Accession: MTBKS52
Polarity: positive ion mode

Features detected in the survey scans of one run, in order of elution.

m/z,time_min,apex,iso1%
145.931,10.71,8.1e0,-
111.520,10.72,2.9e1,-
159.971,10.72,1.5e1,-
366.650,10.72,1.0e1,-
111.523,10.73,2.8e1,-
732.309,10.73,2.8e1,-
261.227,10.74,7.1e1,-
110.522,10.74,9.1e0,-
575.251,10.74,6.1e0,-
540.303,10.75,2.3e1,-
140.997,10.75,1.5e1,-
112.969,10.75,1.3e1,-
492.292,10.76,2.3e1,-
154.993,10.76,1.8e1,-
142.974,10.76,7.1e0,-
113.969,10.77,6.8e1,-
128.958,10.77,5.2e1,-
201.015,10.77,9.1e0,-
779.331,10.77,7.1e0,-
112.518,10.78,1.5e1,-
141.960,10.80,4.4e1,-
100.512,10.80,2.8e1,-
478.299,10.80,9.1e0,-
110.525,10.80,6.1e0,-
158.968,10.81,1.1e2,-
111.523,10.81,2.5e1,-
494.304,10.81,1.1e1,-
885.449,10.81,9.1e0,-
128.956,10.82,6.0e1,-
101.073,10.82,1.6e1,-
327.109,10.82,3.0e0,-
233.169,10.83,1.1e1,-
101.003,10.83,6.1e0,-
477.288,10.84,5.1e1,-
348.130,10.84,2.1e1,-
333.139,10.84,1.9e1,-
113.012,10.84,1.6e1,-
335.154,10.84,1.1e1,-
141.967,10.85,7.8e1,-
596.280,10.85,1.5e1,-
258.886,10.85,1.5e1,-
493.297,10.87,7.1e0,-
101.066,10.87,8.3e0,-
391.335,10.87,4.1e0,-
145.972,10.88,1.1e1,-
113.967,10.89,7.7e1,-
1048.548,10.89,8.1e0,-
278.228,10.90,9.8e1,-
494.322,10.90,2.0e1,-
100.018,10.92,1.4e1,-
696.401,10.93,1.1e1,-
430.882,10.93,8.1e0,-
578.228,10.93,5.1e0,-
146.999,10.93,4.7e0,-
130.971,10.94,4.2e1,-
159.971,10.94,1.0e1,-
184.994,10.95,4.0e1,-
111.521,10.95,3.3e1,-
351.153,10.95,1.6e1,-
101.069,10.95,1.4e1,-
127.968,10.95,8.1e0,-
114.080,10.95,8.1e0,-
100.012,10.96,1.1e1,-
114.965,10.96,9.1e0,-
303.883,10.96,8.1e0,-
126.975,10.97,1.2e1,-
697.403,10.97,5.1e0,-
145.964,10.98,1.7e1,-
617.259,10.98,1.4e1,-
172.013,10.98,9.1e0,-
353.287,10.99,4.1e0,-
149.968,11.00,6.1e0,-
428.914,11.00,5.1e0,-
171.148,11.00,5.1e0,-
125.965,11.01,7.1e0,-
278.228,11.02,7.1e1,-
117.966,11.02,1.4e1,-
169.985,11.03,1.2e1,-
115.965,11.04,2.8e1,-
854.510,11.04,7.1e0,-
158.011,11.04,5.1e0,-
578.287,11.04,1.0e1,-
153.956,11.04,4.1e0,-
278.223,11.05,6.9e1,-
102.084,11.05,3.0e0,-
128.957,11.06,4.4e1,-
141.000,11.06,2.6e1,-
128.953,11.07,4.6e1,-
139.993,11.08,5.7e1,-
500.287,11.08,3.9e1,-
143.970,11.09,4.1e1,-
158.966,11.09,1.0e2,-
337.168,11.09,1.2e1,-
173.002,11.09,1.0e1,-
111.983,11.10,1.5e1,-
110.523,11.10,7.1e0,-
100.013,11.12,1.5e1,-
139.027,11.13,9.1e0,-
184.081,11.14,1.2e1,-
184.994,11.15,4.0e1,-
542.324,11.15,1.0e2,-
113.015,11.15,1.9e1,-
480.305,11.16,4.6e1,-
452.258,11.17,5.5e1,-
100.510,11.17,4.4e1,-
114.977,11.17,7.1e0,-
561.193,11.18,2.9e1,-
488.232,11.18,2.4e1,-
516.308,11.19,8.1e0,-
334.251,11.21,9.8e1,-
527.245,11.21,9.5e1,-
546.355,11.21,6.7e1,-
115.968,11.21,3.3e1,-
1025.612,11.21,8.1e0,-
163.989,11.21,7.3e0,-
497.326,11.22,1.0e2,-
532.358,11.22,8.7e1,-
287.142,11.22,1.0e1,-
520.001,11.23,7.1e0,-
101.507,11.23,7.1e0,-
261.231,11.24,6.2e1,-
355.294,11.24,2.9e1,-
112.957,11.24,1.0e1,-
407.169,11.24,6.6e0,-
113.964,11.25,6.1e1,-
563.174,11.25,1.3e1,-
577.270,11.26,3.3e1,-
130.972,11.26,3.6e1,-
184.989,11.26,3.5e1,-
113.016,11.26,1.6e1,-
335.267,11.27,6.1e1,-
139.993,11.27,4.9e1,-
334.256,11.28,9.4e1,-
158.966,11.28,8.0e1,-
287.639,11.28,2.5e1,-
545.797,11.28,1.4e1,-
172.978,11.28,1.2e1,-
576.272,11.28,8.1e0,-
527.253,11.29,9.3e1,-
141.966,11.29,7.3e1,-
431.191,11.29,1.2e1,-
544.833,11.29,1.1e1,-
111.523,11.30,3.8e1,-
498.324,11.31,3.5e1,-
354.280,11.31,7.8e1,-
186.966,11.31,4.0e1,-
983.516,11.31,1.1e1,-
110.018,11.32,4.3e1,-
506.274,11.32,3.1e1,-
497.315,11.33,9.3e1,-
501.285,11.33,2.2e1,-
159.971,11.33,1.0e1,-
337.282,11.34,1.1e2,-
128.957,11.34,4.6e1,-
143.964,11.34,2.8e1,-
539.294,11.34,2.4e1,-
460.298,11.36,4.1e1,44
431.199,11.36,1.7e1,-
100.014,11.36,1.4e1,-
261.230,11.37,6.2e1,-
130.968,11.37,3.2e1,-
535.213,11.37,1.8e1,-
993.627,11.37,1.6e1,-
635.218,11.38,1.1e2,-
158.969,11.38,8.9e1,-
487.250,11.38,5.8e1,-
543.314,11.38,5.6e1,-
337.164,11.38,1.3e1,-
1056.621,11.39,4.1e1,-
140.999,11.39,2.2e1,-
287.129,11.39,1.7e1,-
412.214,11.40,4.3e1,-
289.150,11.40,1.6e1,-
601.273,11.41,8.1e1,-
637.207,11.42,5.7e1,-
111.525,11.42,3.1e1,-
596.314,11.42,5.4e1,-
287.632,11.42,3.5e1,-
1058.609,11.43,7.1e0,-
547.367,11.44,4.5e1,-
101.072,11.44,1.5e1,-
637.221,11.45,5.3e1,-
548.805,11.45,1.5e1,-
621.218,11.45,1.1e1,-
602.270,11.46,2.6e1,-
128.964,11.47,3.0e1,-
559.173,11.47,2.3e1,-
141.968,11.48,7.7e1,-
184.995,11.48,3.8e1,-
461.283,11.48,2.0e1,-
315.202,11.48,1.4e1,-
633.205,11.48,9.8e1,-
186.973,11.48,4.4e1,-
571.261,11.48,4.3e1,-
130.973,11.48,2.7e1,-
580.295,11.49,8.3e1,-
568.230,11.49,6.0e1,-
515.318,11.49,3.6e1,-
336.265,11.49,2.0e1,-
1051.634,11.50,1.0e2,-
505.261,11.50,9.8e1,-
527.249,11.50,9.4e1,-
632.211,11.50,6.5e1,-
617.256,11.50,2.5e1,-
138.991,11.50,8.1e0,-
511.255,11.52,5.9e1,-
533.358,11.52,5.5e1,-
543.791,11.52,3.6e1,-
243.217,11.52,3.1e1,-
111.520,11.52,2.5e1,-
568.240,11.53,5.9e1,-
142.995,11.53,1.0e1,-
600.202,11.53,1.1e1,-
241.898,11.54,1.7e1,-
112.513,11.54,1.6e1,-
522.676,11.54,9.1e0,-
480.296,11.55,4.9e1,-
544.270,11.55,2.7e1,-
529.269,11.56,6.3e1,-
112.962,11.56,1.3e1,-
632.199,11.57,5.5e1,-
452.258,11.58,3.8e1,-
511.279,11.58,3.5e1,-
112.517,11.59,1.6e1,-
115.965,11.59,3.0e1,-
469.116,11.59,1.4e1,-
158.965,11.60,6.7e1,-
139.992,11.60,5.2e1,-
186.969,11.61,4.2e1,-
497.310,11.61,3.7e1,-
111.524,11.61,3.6e1,-
603.228,11.61,1.7e1,-
545.225,11.63,1.1e1,-
488.247,11.64,4.6e1,-
130.974,11.64,2.4e1,-
261.227,11.64,7.5e1,-
489.263,11.64,3.8e1,-
311.016,11.64,9.3e0,-
110.021,11.65,5.2e1,-
112.520,11.65,1.9e1,-
506.319,11.65,1.1e1,-
611.231,11.65,8.3e0,-
635.225,11.66,1.1e2,-
113.968,11.66,6.7e1,-
546.359,11.66,5.6e1,-
634.207,11.66,4.7e1,-
112.972,11.66,1.1e1,-
635.210,11.67,1.0e2,-
452.240,11.67,2.8e1,-
560.206,11.67,2.1e1,-
101.071,11.67,1.2e1,-
638.234,11.68,2.4e1,-
603.261,11.68,1.8e1,-
100.010,11.68,1.0e1,-
601.268,11.69,8.8e1,-
628.211,11.69,1.8e1,-
114.082,11.69,8.1e0,-
632.209,11.70,6.3e1,-
581.291,11.70,4.1e1,-
108.963,11.70,8.1e0,-
354.276,11.70,7.5e1,-
530.274,11.70,2.1e1,-
101.064,11.72,1.2e1,-
532.363,11.73,8.5e1,-
336.271,11.73,5.4e1,-
111.523,11.74,3.6e1,-
140.964,11.74,1.8e1,-
138.987,11.74,7.1e0,-
601.291,11.75,4.5e1,-
280.230,11.75,2.0e1,-
565.215,11.75,1.4e1,-
112.968,11.75,9.8e0,-
467.143,11.75,8.1e0,-
126.976,11.76,7.8e0,-
139.993,11.77,5.4e1,-
114.076,11.77,1.0e1,-
496.347,11.78,7.7e1,-
677.369,11.78,1.5e1,-
158.970,11.80,7.2e1,-
597.297,11.80,6.1e1,-
580.295,11.80,4.7e1,-
507.279,11.80,4.5e1,-
112.516,11.80,2.4e1,-
178.997,11.80,1.1e1,-
488.261,11.80,3.9e1,-
130.974,11.80,2.4e1,-
478.298,11.80,1.4e1,-
229.058,11.80,1.4e1,-
100.510,11.81,5.0e1,-
487.249,11.82,1.0e2,-
115.969,11.82,3.9e1,-
602.232,11.82,1.8e1,-
125.977,11.82,1.2e1,-
333.253,11.83,8.4e1,-
101.069,11.84,1.7e1,-
100.014,11.84,1.2e1,-
521.376,11.84,1.0e1,-
601.263,11.85,2.4e1,-
522.297,11.86,1.2e2,-
488.252,11.86,3.2e1,-
498.388,11.86,2.4e1,-
529.258,11.86,4.8e1,-
336.273,11.87,5.4e1,-
635.230,11.87,3.4e1,-
128.949,11.87,3.0e1,-
573.457,11.87,1.5e1,-
179.001,11.87,6.1e0,-
622.408,11.87,5.1e0,-
279.240,11.88,9.2e1,-
165.995,11.88,2.5e1,-
454.281,11.88,2.1e1,-
335.151,11.88,1.8e1,-
528.417,11.89,8.2e1,-
101.511,11.89,9.1e0,-
182.973,11.90,4.6e1,-
651.233,11.90,2.6e1,-
489.331,11.91,8.4e1,-
597.315,11.91,7.3e1,-
533.372,11.91,3.7e1,-
322.305,11.92,3.9e1,-
620.281,11.92,1.4e1,-
498.404,11.93,4.7e1,-
111.521,11.93,3.8e1,-
331.288,11.93,8.1e0,-
366.331,11.95,6.2e1,-
598.308,11.95,2.5e1,-
415.209,11.95,1.8e1,-
101.073,11.95,1.6e1,-
416.293,11.95,1.3e1,-
381.331,11.95,1.0e1,-
139.990,11.96,6.3e1,-
423.344,11.96,5.8e1,-
165.991,11.96,2.5e1,-
437.352,11.96,2.3e1,-
145.960,11.96,2.0e1,-
339.320,11.96,8.7e0,-
410.353,11.97,5.6e1,-
367.358,11.97,1.6e1,-
144.980,11.97,6.1e0,-
396.341,11.98,1.1e2,-
130.970,11.98,2.4e1,-
366.321,11.99,5.9e1,-
223.991,11.99,2.5e1,-
125.968,11.99,1.5e1,-
599.438,11.99,7.1e0,-
141.967,12.00,7.1e1,-
139.995,12.00,6.9e1,-
113.971,12.00,5.4e1,-
580.307,12.00,3.9e1,-
196.007,12.00,9.1e0,-
597.307,12.01,6.1e1,-
261.224,12.01,4.0e1,-
677.385,12.01,2.1e1,-
283.249,12.01,8.1e0,-
433.250,12.02,9.5e1,-
380.324,12.02,5.5e1,-
349.300,12.02,3.2e1,-
126.977,12.02,1.3e1,-
115.971,12.02,3.5e1,-
113.017,12.02,2.6e1,-
542.434,12.03,2.1e1,-
207.021,12.03,5.1e0,-
269.209,12.04,2.8e1,-
182.977,12.06,4.6e1,-
143.956,12.06,2.1e1,-
512.405,12.06,1.0e1,-
107.079,12.06,4.1e0,-
261.230,12.07,3.1e1,-
111.980,12.07,1.8e1,-
101.011,12.08,8.1e0,-
379.316,12.08,9.0e1,-
393.320,12.08,2.9e1,-
158.969,12.09,7.4e1,-
366.328,12.09,6.9e1,-
110.020,12.09,5.5e1,-
572.446,12.09,3.9e1,-
115.968,12.09,3.3e1,-
393.334,12.09,3.0e1,-
102.515,12.09,7.1e0,-
100.014,12.10,1.6e1,-
356.160,12.10,7.9e0,-
484.399,12.11,1.1e2,-
597.312,12.11,6.1e1,-
529.415,12.12,2.1e1,-
178.994,12.12,1.1e1,-
371.286,12.13,9.0e1,-
154.966,12.13,2.5e1,-
137.968,12.13,2.2e1,-
101.510,12.13,8.1e0,-
545.398,12.13,1.0e1,-
128.958,12.14,3.3e1,-
416.304,12.15,2.7e1,-
117.963,12.15,1.0e1,-
166.982,12.15,7.0e0,-
371.279,12.16,7.9e1,-
349.297,12.16,4.6e1,-
262.126,12.16,1.1e1,-
379.312,12.17,9.6e1,-
396.336,12.17,9.6e1,-
415.306,12.17,9.3e1,-
